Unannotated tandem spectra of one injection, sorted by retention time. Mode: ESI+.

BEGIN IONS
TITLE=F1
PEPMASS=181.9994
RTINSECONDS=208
94.0177 8
97.0312 13
108.0139 10
111.0422 13
121.0180 15
123.0351 16
127.0641 11
135.8835 9
136.0383 11
150.9788 11
151.0183 10
153.0705 55
154.0233 11
155.0067 11
155.0496 24
159.8972 22
163.0142 10
164.0208 11
166.9504 10
171.9288 13
180.0955 8
182.0003 100
END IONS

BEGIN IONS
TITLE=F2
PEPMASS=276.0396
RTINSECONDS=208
85.0250 18
87.0120 14
104.0039 17
106.0366 32
107.0348 15
109.0514 19
127.0547 30
132.9764 25
144.0173 47
149.9906 100
156.9951 15
160.0016 13
165.0502 15
186.0398 16
191.0001 13
228.0575 26
229.0043 13
239.9633 14
251.9714 14
256.9945 13
261.9887 17
274.1529 49
END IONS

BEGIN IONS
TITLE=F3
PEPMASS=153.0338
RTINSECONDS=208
92.0078 7
97.9480 21
107.0060 9
108.0284 10
109.0260 6
110.0088 5
110.0378 9
111.0020 9
111.0122 11
115.9495 7
121.0250 10
122.0270 14
123.0370 62
126.9610 12
133.9524 7
135.0303 33
137.0215 14
138.0095 9
153.0346 100
END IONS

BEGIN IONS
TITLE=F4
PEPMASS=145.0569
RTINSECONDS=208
75.0083 4
83.0096 5
83.0448 9
84.9213 5
89.0188 94
97.0176 4
97.0542 5
101.0120 7
103.0273 31
104.0306 5
105.0249 4
107.0365 5
118.0126 5
125.0358 3
126.9880 5
127.0184 4
128.0120 4
141.9621 3
143.0093 3
145.0575 100
END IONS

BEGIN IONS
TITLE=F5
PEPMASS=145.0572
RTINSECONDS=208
75.0073 6
81.0338 3
83.0117 10
83.0456 4
87.0027 4
89.0193 70
90.0233 2
97.0228 6
97.0538 2
101.0144 6
103.0290 38
104.0313 6
107.0239 3
107.0381 2
109.0521 15
117.0371 2
118.0104 3
125.0377 9
126.0448 2
132.9768 2
143.0064 3
145.0567 100
END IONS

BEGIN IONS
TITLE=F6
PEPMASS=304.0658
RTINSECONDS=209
147.9817 2
148.0200 6
149.0007 1
165.0104 1
176.0053 4
190.0173 2
190.0406 2
204.9914 6
205.9986 3
208.0500 12
217.9912 3
218.0279 2
219.0013 2
230.9848 2
231.9881 1
233.0480 1
248.0275 7
248.1022 2
249.0377 1
261.0323 6
276.0822 3
304.0666 100
END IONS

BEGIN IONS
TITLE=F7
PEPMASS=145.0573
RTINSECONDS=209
75.0107 4
81.9739 4
83.0119 10
87.0013 5
89.0189 65
98.9945 6
101.0107 4
103.0296 28
104.0220 2
107.0208 5
110.0558 4
116.0214 3
117.0338 4
118.0138 4
121.9124 7
121.9667 3
125.0381 14
125.0762 4
145.0575 100
END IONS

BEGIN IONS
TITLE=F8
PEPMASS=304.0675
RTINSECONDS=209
135.0004 3
143.9775 4
148.0221 7
164.0093 6
165.0236 3
175.9842 3
203.9892 8
204.9966 7
208.0511 4
219.0067 4
230.9925 9
231.9947 35
232.9967 14
237.0134 3
240.9772 3
244.9983 8
248.0284 23
249.0216 5
259.0082 15
261.0319 5
280.0338 4
304.0661 100
END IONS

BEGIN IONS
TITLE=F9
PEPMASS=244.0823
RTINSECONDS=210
81.0328 7
98.9298 6
107.0374 6
118.0317 100
120.0259 44
123.0349 6
127.0534 23
128.0568 7
131.0603 9
132.0393 7
137.9653 8
143.9779 8
151.0476 7
170.0041 6
173.0369 8
198.0965 15
202.9764 7
218.9971 7
219.9977 12
224.0245 29
238.1453 7
242.0293 9
END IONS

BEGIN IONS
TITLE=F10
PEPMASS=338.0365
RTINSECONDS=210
83.0348 9
88.9137 5
91.0147 11
116.0184 9
117.0152 7
122.0552 6
144.0158 75
163.0050 5
164.0067 10
167.9781 25
170.9600 8
174.0387 5
185.9964 7
190.0133 13
217.9952 13
218.0298 8
244.0223 14
247.0227 12
265.0180 6
291.0287 6
332.9951 8
338.0375 100
END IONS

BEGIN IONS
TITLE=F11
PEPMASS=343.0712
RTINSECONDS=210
86.0581 76
98.0131 16
116.0166 37
118.0323 52
132.0372 35
144.0187 11
145.0301 11
156.0090 13
165.9892 12
166.9847 14
184.0506 14
198.0615 55
215.0487 15
224.0028 15
239.9675 19
240.1269 100
240.9709 16
241.1277 16
314.8986 11
334.9987 80
336.0099 13
341.0022 20
END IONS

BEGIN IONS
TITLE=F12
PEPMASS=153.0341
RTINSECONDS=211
85.0414 6
96.0031 3
98.9415 5
108.0083 6
108.9950 5
109.9883 3
111.0080 7
122.9881 4
123.0371 41
123.9973 5
125.0519 3
128.9993 6
135.0297 26
136.0314 11
137.9594 11
138.0039 10
150.0085 16
153.0338 100
END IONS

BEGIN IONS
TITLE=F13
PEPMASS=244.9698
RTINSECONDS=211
98.0145 5
111.0313 2
118.0314 3
120.0269 20
130.0068 2
132.9985 2
152.9994 2
165.0725 2
169.0098 2
176.9662 2
184.9890 2
193.0026 2
197.9686 2
198.1379 2
199.9878 2
200.1468 2
201.0456 2
202.9860 2
225.9715 2
239.9247 2
241.8255 2
244.9700 100
END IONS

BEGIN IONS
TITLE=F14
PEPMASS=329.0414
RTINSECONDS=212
93.9866 3
130.0079 5
136.0172 3
148.0095 90
149.0104 4
208.0055 65
209.0061 7
271.9809 2
329.0408 100
END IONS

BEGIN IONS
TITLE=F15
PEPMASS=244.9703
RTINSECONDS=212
98.0163 3
118.0273 4
120.0258 22
125.0168 3
129.0474 5
132.0104 3
133.0176 3
154.0025 6
154.9853 3
160.9104 5
180.0202 3
184.0327 3
186.0016 3
198.9375 3
213.9871 3
217.0355 5
218.9942 4
226.0495 5
232.0148 3
234.0037 5
241.9747 4
244.9684 100
END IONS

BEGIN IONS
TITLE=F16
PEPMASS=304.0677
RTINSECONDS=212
137.0115 4
161.9966 3
162.0288 6
163.0437 2
176.0060 2
177.0105 3
178.0119 2
190.0117 9
208.0543 5
217.9966 13
219.0012 12
220.0153 2
232.0079 3
233.0130 3
244.9691 2
247.0207 3
248.0304 38
249.0327 7
275.0423 5
276.0878 3
284.0327 2
304.0690 100
END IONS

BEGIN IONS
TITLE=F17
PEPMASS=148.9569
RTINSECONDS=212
120.9750 24
133.9516 6
148.9573 100
END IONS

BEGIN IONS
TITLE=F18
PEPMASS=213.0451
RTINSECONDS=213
80.0119 1
87.0613 1
91.0112 1
121.0201 4
122.0296 31
123.0312 4
135.0306 1
197.0190 1
211.0528 1
213.0448 100
END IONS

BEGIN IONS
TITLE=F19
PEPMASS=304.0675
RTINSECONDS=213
84.0443 7
142.9990 6
145.0262 10
160.0006 6
161.0036 16
162.0303 8
176.0033 13
178.0143 9
179.0287 7
186.0003 14
190.0493 7
191.0226 7
217.9966 12
218.9998 23
248.0307 100
249.0385 23
256.0299 10
256.9988 7
261.0078 6
261.0501 6
276.0441 6
304.0682 78
END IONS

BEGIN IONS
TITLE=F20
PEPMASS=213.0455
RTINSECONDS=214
85.0442 1
86.0197 1
86.0589 1
87.0616 1
99.0201 1
107.0125 1
114.0420 1
121.0217 5
122.0297 28
123.0292 3
135.0285 1
140.0800 1
158.9539 1
166.9515 1
177.0145 1
193.9931 1
195.0005 1
197.0191 1
200.8588 1
213.0449 100
END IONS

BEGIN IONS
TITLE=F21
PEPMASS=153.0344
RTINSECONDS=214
80.0116 2
81.0315 4
98.9850 5
109.0327 3
110.0122 3
111.0166 4
113.0807 3
122.0274 3
123.0363 36
123.9994 6
124.0617 6
129.9586 3
135.0304 14
136.0401 4
150.0106 5
153.0344 100
END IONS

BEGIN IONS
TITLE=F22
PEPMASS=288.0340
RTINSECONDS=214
82.0232 9
86.0581 10
91.0148 9
105.0212 8
116.0172 10
132.0339 8
172.0004 9
172.0277 12
173.0413 9
174.0173 9
178.0306 6
178.0498 11
186.0068 41
192.0195 8
237.0042 7
241.0490 9
242.0481 100
243.0461 21
251.0443 11
256.9782 6
264.0074 7
285.9818 11
END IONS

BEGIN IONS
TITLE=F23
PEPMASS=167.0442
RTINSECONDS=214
84.9209 68
90.0051 9
95.9638 13
98.0173 8
120.0239 7
123.0374 8
125.0070 19
126.0000 15
133.9990 11
139.0584 33
144.9910 15
149.0057 8
150.0382 12
151.0342 11
152.0225 13
156.8915 9
160.9489 11
161.9187 13
161.9366 8
162.9900 17
165.0260 10
167.0446 100
END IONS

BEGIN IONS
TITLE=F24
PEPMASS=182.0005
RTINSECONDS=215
84.0425 8
109.0603 8
110.0238 11
125.9007 9
126.0722 10
126.9617 8
127.0653 9
130.9435 14
136.0082 8
137.0712 21
138.0009 24
140.0040 10
140.8835 8
145.0032 9
147.0009 10
151.0178 17
153.0713 32
155.0155 8
155.0506 35
163.9963 40
168.9849 19
182.0021 100
END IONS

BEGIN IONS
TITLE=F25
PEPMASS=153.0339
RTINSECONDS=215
80.0145 4
98.0152 3
110.0138 7
123.0394 27
123.9706 4
135.0319 27
137.9891 3
138.0070 5
145.9615 6
153.0347 100
END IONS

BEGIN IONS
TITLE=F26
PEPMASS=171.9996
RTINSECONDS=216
93.0222 5
100.0304 2
106.9911 4
113.8974 4
117.0045 3
117.0402 4
129.0105 9
131.9481 3
139.9910 4
143.0092 8
143.9801 3
144.0172 100
144.1552 2
145.0192 3
145.9959 5
149.9488 5
156.9819 3
172.0016 33
END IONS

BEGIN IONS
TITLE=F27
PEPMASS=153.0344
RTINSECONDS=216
80.0127 7
92.9974 5
103.9659 6
109.0517 4
110.0135 6
110.9276 6
111.0386 5
112.0590 5
123.0398 22
131.9165 7
133.9915 2
135.0316 27
136.0485 5
138.0032 5
153.0340 100
END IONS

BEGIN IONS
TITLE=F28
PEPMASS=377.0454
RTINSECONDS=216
86.0585 19
103.0088 17
118.0346 14
119.0076 9
120.0276 100
121.0318 12
148.0108 79
148.9995 11
150.0244 9
166.0133 100
174.9914 10
183.0627 11
184.0504 35
191.9910 21
219.9774 29
220.9803 10
229.0552 51
240.9855 9
249.0500 10
287.0259 61
315.0069 17
364.9924 30
END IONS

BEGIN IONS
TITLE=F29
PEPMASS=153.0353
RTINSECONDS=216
97.9417 4
108.0279 2
111.0161 5
111.0328 3
116.9880 2
122.0043 4
123.0370 8
135.0296 15
138.0283 4
153.0341 100
END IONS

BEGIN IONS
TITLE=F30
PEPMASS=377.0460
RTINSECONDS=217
118.0351 19
120.0281 79
121.0111 15
143.9892 13
144.0176 38
148.0095 89
152.0761 13
156.0146 14
166.0150 100
184.0533 24
191.9953 42
219.9777 14
229.0564 17
244.0135 11
245.0302 11
255.9831 15
256.0139 11
263.0200 14
287.0251 57
315.0070 43
330.9771 18
364.9970 11
END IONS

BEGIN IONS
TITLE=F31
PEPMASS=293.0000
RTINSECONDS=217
117.0068 7
118.0076 11
119.9905 99
121.0004 10
130.0066 21
131.0125 8
144.0189 18
146.0319 66
147.0342 20
147.9740 100
148.0088 8
172.0013 14
181.0604 7
229.9945 10
230.9908 9
231.9972 14
245.0021 8
247.0108 24
248.0169 6
265.0179 70
266.0219 14
274.9962 65
END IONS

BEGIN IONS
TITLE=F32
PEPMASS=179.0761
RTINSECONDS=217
85.0386 6
97.0335 6
101.0509 3
106.0240 7
108.0225 4
115.9538 5
121.0106 4
121.0242 4
122.0337 12
123.0403 16
133.0198 4
136.9881 8
137.9903 5
144.9928 7
148.0442 4
149.0382 5
153.0760 6
164.0023 4
171.9552 5
176.9934 8
179.0744 100
END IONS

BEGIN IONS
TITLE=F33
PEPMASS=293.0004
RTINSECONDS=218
95.0216 12
111.0075 21
117.0065 14
119.9929 100
130.0076 26
131.0162 11
142.0007 26
144.0193 17
146.0321 62
147.9727 53
168.9863 14
221.0616 12
222.9900 15
230.9901 22
231.9940 26
259.9774 19
265.0201 30
275.0000 70
276.0018 20
277.0007 12
281.9312 14
284.9731 16
END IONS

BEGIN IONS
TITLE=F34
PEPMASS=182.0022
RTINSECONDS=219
83.0414 7
86.0502 6
95.0080 5
108.0230 7
110.0223 6
118.9945 6
120.9870 6
130.9069 4
131.9158 6
135.0330 7
139.0333 10
139.9907 9
145.0113 6
146.0133 9
153.0462 6
153.0727 26
154.0796 5
155.0489 19
159.9006 14
163.0148 7
166.9724 9
182.0025 100
END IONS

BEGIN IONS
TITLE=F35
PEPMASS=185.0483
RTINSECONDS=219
81.0330 5
84.9124 10
86.0626 14
97.0577 8
102.0089 10
109.0523 9
114.0440 14
114.9078 9
122.9340 13
127.0395 12
133.9136 13
143.8919 10
185.0494 100
END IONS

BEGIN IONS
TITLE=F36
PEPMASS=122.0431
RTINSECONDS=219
79.0168 18
87.9833 12
105.0219 100
106.0262 18
122.0460 6
END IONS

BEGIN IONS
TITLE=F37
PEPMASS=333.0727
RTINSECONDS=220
79.0203 4
84.0382 4
86.0597 11
118.0070 5
119.0212 10
142.0324 6
145.0353 4
174.0031 4
174.0515 24
175.0565 6
187.0094 8
195.9810 6
208.9653 4
211.8473 6
220.0365 100
221.0407 5
223.0345 4
234.0524 7
256.0460 4
269.0072 4
316.9587 4
324.9343 4
END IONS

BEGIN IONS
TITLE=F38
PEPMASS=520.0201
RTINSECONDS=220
86.0603 7
135.9517 4
136.0162 17
188.9785 5
221.0607 5
222.9910 5
223.0217 4
249.0562 9
272.9669 5
318.9510 5
325.9633 5
335.9932 5
414.5057 7
463.5020 47
464.0009 31
464.5014 10
465.0306 5
480.9375 5
485.0350 6
485.5395 7
516.9775 4
520.0186 100
END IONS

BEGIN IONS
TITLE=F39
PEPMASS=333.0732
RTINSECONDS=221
86.0578 19
98.9393 15
119.0193 16
132.0242 11
141.0026 10
143.0042 9
144.0204 18
155.9816 11
158.0151 10
159.0173 11
174.0523 62
175.0479 9
186.0404 10
187.9969 10
205.0019 11
220.0362 100
221.0391 12
242.0637 11
267.9889 10
275.9654 9
288.9407 12
330.9779 9
END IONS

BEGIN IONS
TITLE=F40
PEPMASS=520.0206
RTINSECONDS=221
136.0172 18
162.0345 11
173.0040 11
189.9998 14
203.0282 10
224.9286 9
229.0564 12
234.9855 9
235.0232 12
249.0520 30
262.3206 9
271.9604 11
272.9736 9
289.9546 22
303.0000 10
391.0302 9
410.9836 11
463.5053 52
464.0036 51
497.0229 14
508.9437 9
520.0215 100
END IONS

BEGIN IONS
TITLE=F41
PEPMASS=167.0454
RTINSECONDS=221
74.9872 10
84.9229 67
98.0176 9
103.9285 12
114.9687 21
117.9811 12
120.0254 45
121.0231 10
124.0574 10
125.9313 9
130.0111 11
137.0232 14
137.0426 9
138.0262 23
139.0602 21
141.0447 11
143.9380 12
149.0167 12
149.0431 51
149.9012 13
151.0530 8
167.0432 100
END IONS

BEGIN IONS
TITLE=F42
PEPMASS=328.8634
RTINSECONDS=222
86.0584 5
98.9402 100
116.9445 4
118.0131 5
127.0547 8
130.0094 7
132.0229 3
139.0316 3
145.9962 6
159.0204 22
160.0228 3
164.0345 5
174.9152 22
176.9128 7
185.0847 3
187.0068 3
187.9886 27
205.0063 33
244.0241 4
252.8899 5
281.0456 4
319.1736 3
END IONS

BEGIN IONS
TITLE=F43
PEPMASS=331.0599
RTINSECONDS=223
98.9399 50
118.0145 11
130.0098 40
132.0207 12
144.0177 12
145.9999 24
147.0019 13
159.0208 14
160.0260 11
169.9852 10
174.8893 6
174.9156 24
176.9127 13
187.9890 100
194.0464 7
195.0096 9
205.0097 16
254.8853 7
271.1079 6
285.0670 14
300.0177 6
329.0407 8
END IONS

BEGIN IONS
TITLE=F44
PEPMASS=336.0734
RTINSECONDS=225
91.0127 5
118.9989 8
122.9899 8
123.9915 2
136.0167 72
137.0192 4
137.0695 2
146.9799 3
155.0747 5
164.9833 27
182.0029 100
183.0071 8
218.9983 2
290.0846 2
336.0734 4
END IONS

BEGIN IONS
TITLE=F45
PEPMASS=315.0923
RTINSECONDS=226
74.9880 8
85.0627 6
87.0158 45
88.0009 16
93.0059 7
95.0463 9
113.0136 11
115.9835 8
124.0477 6
129.0163 9
133.0031 100
154.0105 9
183.0934 27
183.9949 31
184.9966 7
188.0358 6
200.1147 20
223.9947 6
249.1025 6
270.0900 8
298.0713 57
299.0763 9
END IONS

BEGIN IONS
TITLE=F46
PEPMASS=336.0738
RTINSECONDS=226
84.9205 4
85.0653 3
91.0137 5
118.9962 9
122.9917 4
136.0165 70
137.0201 6
137.0759 4
146.9823 3
154.9737 3
155.0772 14
164.9841 35
182.0029 100
183.0070 15
223.0344 2
290.0883 3
302.9981 3
319.0409 4
320.0435 2
330.9708 3
336.0754 5
END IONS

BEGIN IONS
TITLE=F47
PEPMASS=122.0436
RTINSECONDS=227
78.0009 8
90.9050 10
104.0174 7
105.0247 100
122.0431 15
END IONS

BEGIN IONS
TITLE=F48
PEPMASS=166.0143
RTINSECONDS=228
84.9195 7
93.0291 14
103.0090 10
120.0285 100
121.0232 14
122.0090 12
122.0327 27
123.0394 26
123.9782 17
124.0367 10
130.9855 9
131.9944 8
132.0143 7
133.0127 7
134.0270 9
135.0337 11
136.0416 10
137.0466 15
139.0660 36
149.0172 12
161.0007 9
166.0124 24
END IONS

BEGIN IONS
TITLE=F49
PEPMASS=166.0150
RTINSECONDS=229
83.0224 15
84.9218 44
102.9244 10
120.0270 100
121.0358 16
122.0295 13
123.0405 17
137.0567 19
138.9775 17
139.0644 17
140.0679 12
142.9987 19
143.9335 12
146.9280 19
152.9998 13
END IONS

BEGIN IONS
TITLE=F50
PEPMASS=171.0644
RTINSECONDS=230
81.0365 10
83.0469 8
88.9115 12
93.0316 8
94.0328 7
95.0445 13
100.0281 8
101.0181 17
107.0400 13
111.0699 20
115.0230 8
126.0264 9
135.0621 20
136.0610 16
141.9236 12
143.0607 8
146.9750 30
149.8480 7
149.9531 9
153.0633 100
156.9775 8
171.0649 16
END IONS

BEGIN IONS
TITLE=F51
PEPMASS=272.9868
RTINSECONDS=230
84.0418 5
121.9749 4
144.0125 6
144.9598 5
158.0377 5
158.0745 4
183.0734 5
202.9908 7
204.0023 5
211.0604 5
215.9933 5
216.9967 5
218.0077 18
219.0093 5
233.0306 5
242.9916 11
243.9987 5
244.9729 7
245.0035 100
246.0062 18
254.9962 5
272.9889 10
END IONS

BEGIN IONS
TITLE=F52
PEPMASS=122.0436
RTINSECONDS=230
95.0370 5
105.0230 100
122.0443 27
END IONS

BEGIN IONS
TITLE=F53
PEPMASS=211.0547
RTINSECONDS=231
82.0284 1
84.0435 1
86.0586 11
98.0199 4
100.0294 1
114.0414 2
115.0367 1
120.9288 1
125.0462 1
127.0342 1
138.0484 1
138.0710 1
150.0502 1
153.0533 1
154.0061 2
154.0583 1
155.0918 1
168.0644 1
170.0271 1
183.0712 7
192.9865 1
211.0556 100
END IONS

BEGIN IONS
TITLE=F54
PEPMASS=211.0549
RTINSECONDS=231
80.9955 1
82.0277 1
86.0582 11
87.0623 1
98.0177 4
111.9811 1
114.0426 3
115.0529 1
138.0694 4
152.0058 1
154.0077 4
155.0070 1
155.0893 1
156.0918 1
166.0516 1
168.0603 1
169.0100 1
183.0729 5
211.0551 100
END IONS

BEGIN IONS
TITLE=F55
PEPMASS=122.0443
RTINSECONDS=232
79.0208 9
104.9828 5
105.0263 100
106.0287 10
122.0433 14
END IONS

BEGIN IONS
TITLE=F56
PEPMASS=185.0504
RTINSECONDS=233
84.9209 12
86.0587 19
94.9682 13
98.0215 18
102.9294 15
109.0487 12
111.0153 12
114.0445 12
116.0106 16
124.0604 12
129.0099 17
130.0081 11
139.0981 18
143.0005 28
144.0195 15
156.0550 12
158.9350 12
161.8974 12
168.0306 11
173.0094 16
175.0062 13
185.0491 100
END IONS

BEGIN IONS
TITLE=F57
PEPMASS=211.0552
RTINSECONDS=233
86.0592 13
98.0174 6
110.0239 1
111.9749 1
114.0402 2
122.0358 1
125.0419 1
136.9726 1
137.0402 1
138.0694 3
154.0072 3
155.0159 1
155.0846 1
167.0884 1
171.0413 1
182.9408 1
183.0707 5
184.0735 1
184.8286 1
185.0877 1
189.0095 1
211.0557 100
END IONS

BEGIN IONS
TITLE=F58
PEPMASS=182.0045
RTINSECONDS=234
85.0404 11
88.8848 9
90.9069 10
91.0150 8
98.0546 10
98.9433 8
110.0238 18
114.0103 11
125.0229 13
137.0577 8
138.0256 11
139.0305 8
146.9361 12
153.0726 18
155.0493 22
156.0555 11
158.9020 8
163.9962 10
165.0020 13
170.9495 11
177.9885 13
182.0021 100
END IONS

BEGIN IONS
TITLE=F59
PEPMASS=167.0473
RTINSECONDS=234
84.9230 100
110.0172 12
113.0580 8
120.0265 9
122.9577 8
125.0201 9
125.9210 8
125.9907 6
137.0488 11
139.0288 11
148.9385 9
149.0286 5
154.0015 14
167.0463 45
END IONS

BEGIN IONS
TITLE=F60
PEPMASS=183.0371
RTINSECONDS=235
74.9435 25
86.0554 22
97.9249 18
107.0133 28
119.0220 47
122.0349 24
127.0704 30
137.0520 17
137.9980 27
139.0819 18
140.0098 17
143.8992 22
147.0359 36
154.0763 17
154.9627 20
155.0453 41
157.9053 21
159.0197 17
159.9008 44
162.9940 33
163.9989 40
183.0332 100
END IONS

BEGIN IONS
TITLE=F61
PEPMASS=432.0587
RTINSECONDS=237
80.9987 3
83.0136 2
91.0154 3
107.0410 12
110.9954 2
115.0083 2
119.0352 100
120.0382 12
129.0018 8
133.0084 5
135.0232 41
147.0032 6
232.9771 5
235.9916 2
244.9934 2
281.0219 13
299.9868 5
367.0007 3
415.0400 15
416.0311 3
END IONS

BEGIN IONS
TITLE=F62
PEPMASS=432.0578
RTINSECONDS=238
84.9916 5
107.0377 17
108.0430 3
110.9939 3
115.0886 3
119.0346 100
120.0394 7
124.0407 3
135.0237 66
136.0280 5
144.9645 3
147.0038 9
173.0210 4
219.0374 3
228.9849 3
233.1979 3
281.0202 6
282.0268 5
330.1178 3
415.0394 11
430.0074 3
430.0879 3
END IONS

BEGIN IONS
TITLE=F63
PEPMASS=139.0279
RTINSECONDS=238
79.0216 2
93.0029 3
96.0274 2
105.0264 2
109.0319 11
110.0142 2
119.9894 3
121.0250 23
122.0274 3
132.8684 1
139.0278 100
END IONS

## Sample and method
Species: Escherichia coli
MS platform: maXis 4G
Sample: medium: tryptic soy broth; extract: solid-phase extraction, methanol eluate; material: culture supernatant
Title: AMG Bloom Attack
MassIVE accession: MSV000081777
